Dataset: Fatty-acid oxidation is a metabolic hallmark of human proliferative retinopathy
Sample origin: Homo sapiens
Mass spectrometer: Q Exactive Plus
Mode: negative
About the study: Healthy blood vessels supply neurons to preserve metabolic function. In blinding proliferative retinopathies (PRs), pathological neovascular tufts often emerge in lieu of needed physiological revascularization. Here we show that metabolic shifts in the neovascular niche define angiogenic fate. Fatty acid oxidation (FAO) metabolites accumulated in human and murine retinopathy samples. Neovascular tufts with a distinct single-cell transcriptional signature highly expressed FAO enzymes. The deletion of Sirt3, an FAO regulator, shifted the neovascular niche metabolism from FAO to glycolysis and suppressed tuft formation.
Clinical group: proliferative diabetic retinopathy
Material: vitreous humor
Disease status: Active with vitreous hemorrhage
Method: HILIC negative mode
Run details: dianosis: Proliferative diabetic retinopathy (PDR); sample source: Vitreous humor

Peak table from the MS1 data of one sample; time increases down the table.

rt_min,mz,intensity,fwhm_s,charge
9.58,113.013,2.1e5,4,-
9.58,288.988,1.6e5,6,-
9.58,130.023,1.6e5,6,-
9.58,168.999,1.5e5,3,-
9.59,364.239,1.4e5,16,-
9.59,85.029,1.5e6,5,1
9.60,112.012,1.4e6,6,-
9.60,147.030,7.0e5,6,-
9.60,154.999,3.9e5,7,-
9.60,130.999,3.9e5,6,-
9.60,173.962,1.6e5,3,-
9.61,213.002,3.0e5,6,-
9.61,191.037,2.8e5,4,-
9.61,88.012,1.4e5,3,-
9.62,111.005,2.1e5,4,-
9.62,103.040,1.3e5,3,-
9.64,213.074,1.8e5,3,-
9.65,212.084,2.3e5,6,-
9.66,172.950,3.8e5,4,-
9.66,212.065,3.8e5,9,-
9.66,89.024,1.2e6,1,-
9.66,77.970,1.5e5,26,-
9.67,172.964,3.5e5,16,-
9.67,212.085,2.3e5,9,-
9.68,95.980,5.9e5,30,-
9.69,89.024,1.4e6,8,-
9.70,105.019,6.7e5,14,-
9.71,117.019,4.2e5,8,-
9.71,136.991,3.7e5,65,-
9.71,214.082,1.7e5,29,-
9.71,89.024,1.1e6,2,-
9.71,172.950,3.6e5,8,-
9.72,246.940,2.6e5,37,-
9.72,173.961,1.9e5,14,-
9.72,177.047,1.6e5,51,-
9.74,135.030,2.1e5,13,-
9.76,142.020,1.8e5,4,-
9.76,103.004,1.7e5,16,-
9.78,187.973,1.7e5,28,-
9.78,212.085,2.4e5,22,-
9.79,201.026,6.2e5,443,-
9.79,115.004,3.0e5,18,-
9.81,172.950,4.5e5,8,-
9.82,105.019,5.9e5,2,-
9.82,111.009,1.6e6,1,1
9.82,130.023,4.5e5,2,-
9.83,89.024,1.3e6,2,-
9.84,212.066,2.4e5,17,-
9.85,86.033,2.2e5,4,-
9.86,105.019,5.9e5,3,-
9.86,173.962,1.4e5,2,-
9.87,89.024,1.4e6,3,-
9.87,119.017,3.1e5,69,-
9.87,156.991,1.4e5,25,-
9.89,266.046,1.9e5,10,-
9.89,155.947,9.5e5,26,-
9.89,236.992,2.0e5,154,-
9.90,116.929,5.2e5,10,-
9.90,172.950,4.1e5,6,-
9.90,142.020,2.3e5,6,-
9.90,143.743,1.4e5,90,-
9.91,311.039,4.7e5,11,-
9.92,212.086,2.5e5,52,-
9.92,142.020,1.7e5,4,-
9.92,168.963,1.6e5,25,-
9.95,95.980,6.0e5,42,-
9.96,116.929,5.0e5,2,-
9.97,89.024,1.3e6,1,-
9.98,175.954,2.5e5,188,-
9.99,172.952,3.8e5,2,-
9.99,212.065,2.3e5,9,-
9.99,212.066,2.1e5,14,-
10.00,89.024,1.4e6,2,-
10.00,196.994,2.9e5,88,-
10.00,105.019,5.7e5,8,-
10.00,135.030,1.8e5,11,-
10.00,133.014,1.5e5,68,-
10.00,156.952,1.4e5,97,-
10.01,103.004,1.7e5,42,-
10.01,195.051,1.6e5,51,-
10.03,105.019,6.1e5,5,-
10.03,172.951,4.3e5,6,-
10.03,194.053,1.8e5,74,-
10.06,172.950,4.3e5,6,-
10.06,108.996,2.9e5,36,-
10.07,173.009,1.1e6,5,-
10.07,89.024,1.6e6,5,-
10.11,135.030,1.9e5,40,-
10.12,172.952,4.2e5,3,-
10.12,142.020,2.0e5,11,-
10.12,105.019,4.9e5,2,-
10.12,291.021,1.7e5,131,-
10.13,89.024,1.7e6,1,-
10.13,76.970,1.6e6,3,-
10.13,172.951,4.4e5,9,-
10.17,173.009,1.0e6,15,-
10.17,76.970,1.6e6,1,-
10.17,105.019,5.3e5,2,-
10.18,89.024,1.6e6,2,-
10.19,313.042,1.6e5,63,-
